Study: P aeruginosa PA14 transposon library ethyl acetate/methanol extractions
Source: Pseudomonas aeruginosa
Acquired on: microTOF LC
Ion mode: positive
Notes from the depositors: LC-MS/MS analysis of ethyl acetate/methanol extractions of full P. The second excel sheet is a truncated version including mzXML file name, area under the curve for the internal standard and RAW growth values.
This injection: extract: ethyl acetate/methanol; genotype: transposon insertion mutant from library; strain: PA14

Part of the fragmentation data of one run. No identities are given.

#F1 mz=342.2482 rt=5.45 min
146.0706:15 158.0585:14 159.0665:100 160.0723:47 161.0820:17 162.0542:21 172.0741:77 173.0811:20 174.0549:16 175.0649:20 183.0689:15 186.0869:50 188.0614:14 189.0472:15 197.0829:15 202.0985:19 210.0957:22 212.1093:43 214.1246:17 215.0863:15 240.2358:18 244.1242:32 256.1703:19 282.2777:15 283.1887:16 296.1957:15 324.2302:36 325.2363:23

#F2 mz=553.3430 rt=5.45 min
134.9957:15 147.0738:18 169.0410:11 211.1330:54 237.1469:15 242.9902:12 261.1216:11 314.1997:15 323.1481:13 329.1519:21 349.1522:10 357.1904:75 358.1837:34 379.0539:12 384.1965:12 407.2776:100 408.2824:22 409.2954:32 493.0504:10 551.3571:8

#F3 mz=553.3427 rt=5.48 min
187.0667:10 189.0070:7 198.0958:12 211.1308:94 212.0966:11 217.1201:10 229.1473:8 237.1442:16 245.0318:10 253.1093:9 261.1839:7 262.1635:9 299.1546:7 303.0590:9 327.1781:9 341.1833:7 357.1891:98 358.2032:15 383.2065:9 389.2740:11 407.2720:100 408.2762:23 409.1785:11 409.2842:22 411.1924:10 537.3269:11 551.3353:10

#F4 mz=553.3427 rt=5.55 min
71.0496:6 129.0566:7 169.0525:11 183.1446:8 187.0615:12 188.0614:12 199.1644:7 211.1300:86 212.1292:6 229.1493:8 239.1578:23 245.0296:8 263.0456:8 286.2109:9 288.2093:7 310.1679:6 324.2669:7 335.1344:6 357.1868:100 358.1947:20 391.1618:11 407.2724:100 408.2812:35 409.2830:10 410.2902:20 431.6551:7 464.2567:6 490.8449:8

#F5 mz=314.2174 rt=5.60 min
86.1013:25 156.0734:12 159.0702:21 172.0748:27 173.0756:12 174.0569:28 175.0627:82 176.0701:35 185.0837:29 186.0553:100 188.0689:25 189.0776:27 190.0858:18 198.0861:19 199.1191:18 215.1328:13 216.1062:16 224.0870:13 296.2063:15 312.1928:33

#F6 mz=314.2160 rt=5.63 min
146.0592:41 159.0680:29 162.0703:19 172.0793:27 174.0541:19 175.0656:100 176.0654:20 184.0706:49 186.0527:41 188.0668:16 202.0894:21 212.0682:19 216.1070:33 231.1260:24 296.3322:24 310.1565:17

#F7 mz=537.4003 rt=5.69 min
83.0925:25 98.9796:29 107.0890:48 113.0959:30 115.0769:45 135.1167:48 136.1237:33 153.1333:58 154.1321:88 163.1461:58 164.1557:30 170.0452:37 171.1423:32 172.1395:39 181.1572:100 182.1589:61 183.1551:36 203.0874:31 237.0553:30 255.2325:38 259.1579:25 261.9874:31 271.1975:29 304.1800:26 424.4808:42

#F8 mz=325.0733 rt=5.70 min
70.9959:27 94.0645:29 118.0288:28 139.0844:17 144.0440:18 146.0278:87 148.0261:19 156.0815:17 159.0693:34 163.0211:20 168.0811:24 172.0473:100 173.0559:40 174.0448:28 184.0712:34 185.0812:38 186.0764:14 190.0282:90 199.0653:22 214.1152:19 237.1240:22 245.1083:34 248.0939:19 255.1409:25 271.0506:26 273.1294:35 275.1164:22 285.1334:18

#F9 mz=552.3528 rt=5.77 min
135.1142:13 153.1254:8 169.0509:9 171.1360:10 187.0606:16 203.0328:10 211.1291:63 221.1010:8 234.2178:8 239.1614:39 244.1340:9 245.0212:8 263.1338:8 269.1021:8 285.0257:10 287.1172:12 314.1091:9 327.1195:10 357.1898:100 385.2116:36 397.2234:8 409.2929:67 410.2976:17 425.2032:9 439.2281:9 486.5751:13 535.3179:9 552.3520:11

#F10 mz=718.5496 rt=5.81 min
83.0865:9 85.1146:6 111.1184:9 113.1025:9 121.1021:10 149.1446:6 152.1487:9 165.0126:5 182.0954:7 239.2386:7 245.0408:6 248.2341:7 265.2447:13 281.2821:7 282.2802:11 314.3008:7 367.1356:5 433.2316:7 575.4915:37 576.4924:5 577.5143:100 578.5172:29 579.5186:16 580.5295:5

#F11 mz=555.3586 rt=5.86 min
147.0680:11 161.1301:11 169.0489:15 198.0859:12 200.1071:12 211.1288:61 216.2465:11 226.1237:13 229.1433:14 239.1586:25 244.1278:15 268.1558:10 269.1644:16 304.1015:13 341.1228:17 344.1433:13 357.1864:100 371.1277:12 385.2159:18 409.2884:88 410.1502:13 410.3032:32 411.2072:10 412.1993:9 437.2339:9 508.3096:10 537.3444:10 553.3227:9

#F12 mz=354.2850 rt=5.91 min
111.0782:6 121.1022:11 142.1226:6 145.1015:5 159.0738:6 172.0761:13 173.0739:11 180.0799:4 184.0878:4 202.1074:4 228.1317:7 279.2975:5 280.2997:4 303.3133:5 338.3480:4 352.2690:5 354.2808:100

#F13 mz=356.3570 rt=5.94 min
69.0758:7 86.0582:11 101.0831:14 140.1237:8 142.1151:12 146.0552:14 149.1332:10 159.0634:18 172.0781:26 186.0959:13 191.1772:13 219.1813:9 223.2102:9 251.2563:10 296.3272:8 303.3023:7 304.3134:8 312.2930:7 338.3417:8 339.3599:8 354.2792:100

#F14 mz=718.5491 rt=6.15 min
84.0950:5 85.1033:5 121.1027:9 122.1078:7 127.1094:5 163.1519:6 184.0713:6 197.0388:7 237.2261:8 239.2353:6 240.2465:5 247.2371:5 266.2562:11 282.2796:7 308.1180:5 308.3008:8 309.3051:4 337.2274:5 339.2992:5 355.7828:4 379.3530:5 410.3014:7 575.5012:37 576.5006:19 577.5195:100 578.5223:30 579.5159:7 715.2615:4

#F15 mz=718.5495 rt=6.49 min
81.0718:7 95.0875:7 97.1051:7 109.1093:6 122.9686:5 123.1241:8 155.0088:9 193.1571:5 195.1732:6 237.2198:12 239.2350:8 247.2420:5 265.2577:35 280.2581:11 282.2807:19 283.3047:6 311.2474:7 313.2703:9 314.2771:7 321.2771:5 339.2926:12 341.2895:6 575.5074:61 576.5104:41 577.5266:100 578.5238:59 579.5375:11 693.9434:6

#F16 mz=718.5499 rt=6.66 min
67.0516:7 85.1031:12 93.0719:5 109.1042:14 113.0959:6 114.1014:8 123.1135:5 166.1613:7 177.1582:5 239.2375:27 265.2465:10 266.2607:6 280.2643:11 281.2721:5 282.2852:10 308.2962:5 309.2981:10 310.2915:6 311.2579:18 314.2676:8 339.2899:13 407.1432:6 549.4634:6 575.5010:65 576.4987:29 577.5183:100 578.5178:30 579.5261:15

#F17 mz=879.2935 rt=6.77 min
116.0517:11 128.1403:6 172.1160:24 173.1204:3 174.1192:5 286.0308:5 288.0384:3 471.1020:100 472.1058:12 473.0992:41 474.1087:8 475.1058:4 505.4398:3 601.2192:4

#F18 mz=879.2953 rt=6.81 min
116.0527:8 128.1400:5 158.9692:3 172.1154:37 173.1158:5 270.0154:5 286.0271:6 287.0197:4 289.2486:4 297.0295:6 365.1533:8 366.1593:5 367.1724:6 368.3431:8 462.9109:3 471.1026:100 472.1056:33 473.1036:53 474.1000:13 475.0982:6 495.3593:4 537.4874:5 539.3658:4 617.1241:5

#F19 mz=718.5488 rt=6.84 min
97.0989:6 123.1394:7 125.1311:6 137.1294:7 151.1520:7 163.1513:7 194.9944:8 237.2162:10 239.2368:10 263.2267:8 265.2538:24 268.2453:6 273.2270:6 280.2608:9 282.2750:17 308.2973:10 309.2863:6 311.2574:9 339.2944:9 440.2252:7 462.2943:6 504.4663:6 575.5065:28 576.5169:40 577.5139:100 578.5219:48 579.5285:16 580.5104:6

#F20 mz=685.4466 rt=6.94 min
206.1046:3 223.1810:4 243.9442:5 335.0634:3 400.2135:4 496.2670:3 549.4633:3 550.7490:4 685.4388:100

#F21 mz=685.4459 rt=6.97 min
105.0696:3 287.1619:4 311.2929:3 337.0641:6 351.0715:4 360.0695:2 399.0952:5 403.1035:5 425.7840:4 440.2009:4 497.3221:4 539.2064:4 549.4824:3 552.3549:4 617.5080:3 643.2936:22 644.3017:7 661.3096:3 667.2238:4 685.4379:100

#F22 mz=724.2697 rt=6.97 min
224.0501:5 253.0998:5 288.1132:5 299.0341:5 301.1431:5 341.2430:5 359.0507:17 361.0590:5 377.0439:5 380.9567:5 383.1370:5 409.0506:5 439.2119:7 493.1465:5 549.2206:6 579.5217:6 627.1702:9 663.4587:5 667.2025:15 668.2088:6 670.1948:5 683.2355:100 684.2379:36 685.2346:53 685.4398:89 686.2410:16 686.4419:24 687.2415:5

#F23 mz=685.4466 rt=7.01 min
239.9517:4 274.1367:4 289.1976:6 299.0245:4 335.0326:5 345.1414:3 361.0585:5 435.1092:4 629.1919:4 643.2997:100 644.3008:43 645.2977:23 654.8867:5 668.1988:4 669.1877:4 681.0624:3 683.2299:25 685.4411:89

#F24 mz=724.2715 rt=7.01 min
334.0416:3 349.0682:3 359.0367:6 383.0726:3 399.0767:5 403.1136:4 415.1239:3 416.1180:4 417.1235:4 419.0916:3 433.1614:4 435.1315:4 493.1521:4 532.2014:3 579.5289:5 627.1757:3 644.9258:4 667.2040:16 683.2401:100 684.2488:27 685.2344:32 685.4429:32 686.2487:7 686.4395:18 687.2328:3

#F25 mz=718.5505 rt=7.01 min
83.0933:7 93.0666:7 97.0999:7 99.1201:10 121.0965:8 123.1179:6 125.1346:5 167.1469:5 177.1599:7 239.2420:6 240.2678:6 247.2336:6 265.2516:17 266.2578:5 282.2740:12 283.2772:5 290.2174:7 339.2811:6 340.2974:6 433.2100:5 488.2264:5 575.5099:58 576.4980:13 577.5223:100 578.5256:39 579.5391:8 665.4664:8 683.2464:5

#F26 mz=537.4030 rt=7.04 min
260.1667:3 286.2003:2 369.2104:5 469.5080:3 495.2954:6 496.3339:2 522.3943:2 534.3159:2 534.4972:2 537.3972:100

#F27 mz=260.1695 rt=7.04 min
142.0632:4 146.0616:10 147.0659:15 148.0739:4 159.0673:9 162.0556:4 172.0725:5 175.0652:33 176.0711:3 186.0597:8 187.0833:2 188.0687:6 189.0784:7 201.0776:3 211.0873:4 258.1521:4 260.1677:100

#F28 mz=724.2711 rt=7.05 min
161.1400:5 175.1125:5 241.2368:7 308.2986:6 333.0266:8 359.0515:17 399.0857:9 401.0822:5 415.1120:7 416.1083:6 439.2136:5 495.2792:6 515.1498:5 549.1882:6 550.5160:5 627.1745:5 628.1802:8 667.2035:9 668.2057:7 669.2057:10 670.2188:6 683.2371:100 684.2428:38 685.2368:58 685.4472:72 686.2402:19 686.4400:17 701.2397:11

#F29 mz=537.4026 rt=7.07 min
162.0399:2 199.1127:3 238.1783:2 258.1462:2 260.1894:2 286.1817:5 369.2095:3 491.3734:2 503.6142:2 504.4012:2 535.4131:2 537.3979:100

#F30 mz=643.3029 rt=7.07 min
143.0225:10 225.0642:8 234.1232:7 241.0891:6 283.1707:6 283.2672:8 286.1803:4 315.0741:7 537.3882:5 567.2741:5 643.2992:100

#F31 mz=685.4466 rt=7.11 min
173.1025:3 174.0178:4 235.0498:3 243.1314:3 253.0704:4 267.0799:3 295.0037:3 337.2527:3 434.1520:3 440.1965:5 609.3644:3 643.2964:100 644.3007:35 645.2974:10 661.3060:4 683.2174:12 685.4429:85

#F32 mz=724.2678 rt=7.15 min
433.1148:4 667.1944:7 668.2091:4 683.2296:26 684.2425:11 685.2305:10 685.4353:100 686.2178:4 686.4392:20 687.2141:4 687.4359:3

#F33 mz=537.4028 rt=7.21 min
65.9135:41 116.0497:48 144.0208:50 159.0576:48 172.1209:41 174.0496:45 186.0909:38 188.0699:52 260.1582:43 261.1726:48 276.1531:46 278.1799:48 283.2419:52 286.1749:100 292.1938:75 313.2621:52 321.3233:38 367.1056:54 369.2311:45 534.3796:29 535.3100:29 535.4091:68

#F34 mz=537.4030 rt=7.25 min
122.0930:27 159.0712:42 172.1123:35 276.1632:77 284.1540:35 286.1843:56 303.2238:32 340.3225:28 369.2046:100 370.2193:55 394.6857:44 411.4746:32 534.3807:32 535.3312:27 535.4734:32

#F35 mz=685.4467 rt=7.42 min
242.9500:63 286.1860:100 357.2855:48 419.2303:41 439.2090:52 469.2408:59 496.2817:46 497.2620:41 563.5076:43 587.4207:57 608.3829:43 617.5365:43 665.4424:52 683.4022:43

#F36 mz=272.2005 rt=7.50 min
145.0555:9 146.0581:13 159.0658:73 162.0622:17 168.0860:12 172.0746:27 173.0757:9 174.0582:10 175.0560:12 182.0096:7 183.9974:4 184.0768:52 185.0924:13 186.0621:12 188.0700:9 189.0609:12 198.0952:10 200.1098:9 223.8390:7 228.1124:11 270.1807:33 272.1984:100

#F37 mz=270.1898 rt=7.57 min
108.0762:23 130.0653:20 159.0700:100 160.0726:55 168.0770:23 172.0766:46 175.0608:69 176.0742:36 183.0952:28 184.0711:72 185.0831:87 186.0790:65 187.0928:24 213.2398:54 221.8415:23 247.9238:22 252.1569:27

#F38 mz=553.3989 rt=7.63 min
263.1980:5 313.1826:100 314.1863:14

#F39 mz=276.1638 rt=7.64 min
132.0428:7 146.0556:8 147.0802:7 162.0546:6 169.9710:5 175.0623:100 176.0659:6 186.0569:10 188.0794:6 200.0695:9 202.0810:7 233.1078:7 258.1438:8 259.1484:6 274.1822:35

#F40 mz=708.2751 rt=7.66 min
223.0486:3 299.0275:5 301.0202:4 315.0580:5 317.0397:9 333.0497:11 383.0861:15 385.0862:7 415.1059:6 417.1201:5 433.1183:10 435.1072:4 461.0715:5 463.0567:3 477.1572:4 635.1676:4 651.2077:21 653.2057:4 654.2043:3 667.2381:100 667.7403:9 668.2411:50 668.7435:5 669.2310:57 670.2289:15 671.2159:5 685.2373:9

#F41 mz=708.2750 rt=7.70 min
299.0136:4 315.0540:7 317.0410:4 333.0582:4 383.0848:6 384.0830:3 417.1248:4 433.1161:8 445.0252:3 595.1437:3 651.2027:12 652.2115:6 653.2137:4 667.2375:100 668.2390:35 669.2349:51 670.2304:13 671.2135:4 685.2474:5

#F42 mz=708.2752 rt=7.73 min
241.1948:3 299.0273:4 317.0394:5 333.0630:7 383.0784:8 417.1113:5 433.1173:7 461.0666:4 611.1751:3 635.1667:3 651.2057:11 652.2159:4 653.2047:10 667.2365:100 667.7323:4 668.2377:30 668.7358:3 669.2300:38 670.2339:11 685.2452:5

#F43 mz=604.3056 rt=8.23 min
177.0487:9 181.0487:5 195.0488:6 197.9706:5 227.9885:6 259.0155:7 261.1124:7 266.1629:5 275.0120:6 281.1656:20 282.1719:6 286.1690:6 297.1961:7 299.1773:6 329.0608:6 330.2297:5 400.1782:6 415.2619:7 477.1481:10 479.1820:11 512.1573:7 521.2127:5 537.3872:9 563.2709:100 564.2729:16 565.2607:22 566.2571:13 581.2670:11

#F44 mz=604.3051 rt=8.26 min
167.0251:4 213.0720:5 222.9629:8 239.0223:8 251.1129:6 260.9363:5 265.9583:6 281.1673:15 282.1708:6 328.1814:5 329.0798:6 331.0629:5 350.0939:5 361.0916:6 371.1411:6 392.0576:4 408.0826:6 429.2484:5 463.1314:4 477.1543:13 478.1740:9 548.2258:4 563.2695:100 564.2742:22 565.2720:38 566.2738:5 578.6035:4 581.2869:9

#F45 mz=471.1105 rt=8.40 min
116.0524:12 117.0541:5 128.1454:7 172.1154:100 173.1087:6 269.0282:7 270.0268:6 288.0352:5 328.3302:6 365.2809:5 368.3573:5 469.3919:5 471.1100:10

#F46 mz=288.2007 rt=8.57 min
103.0599:17 146.0627:20 160.0721:42 172.0791:18 175.0642:100 184.0704:25 185.0836:19 186.0595:57 187.0556:20 188.0685:40 189.0772:16 199.1011:14 200.0677:25 201.0847:15 214.1056:23 286.1757:93

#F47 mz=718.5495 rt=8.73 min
81.0690:6 83.0885:8 85.0500:7 95.0871:16 107.0842:6 111.1117:9 121.1014:14 123.1236:6 149.1291:12 216.0593:6 221.2279:6 237.2120:9 240.2449:6 265.2522:6 282.2811:7 283.2633:6 308.2866:7 309.2860:9 313.2866:7 339.2819:12 407.7599:12 462.3214:6 480.3099:6 575.4969:36 576.5051:16 577.5151:100 578.5161:39 579.5289:9
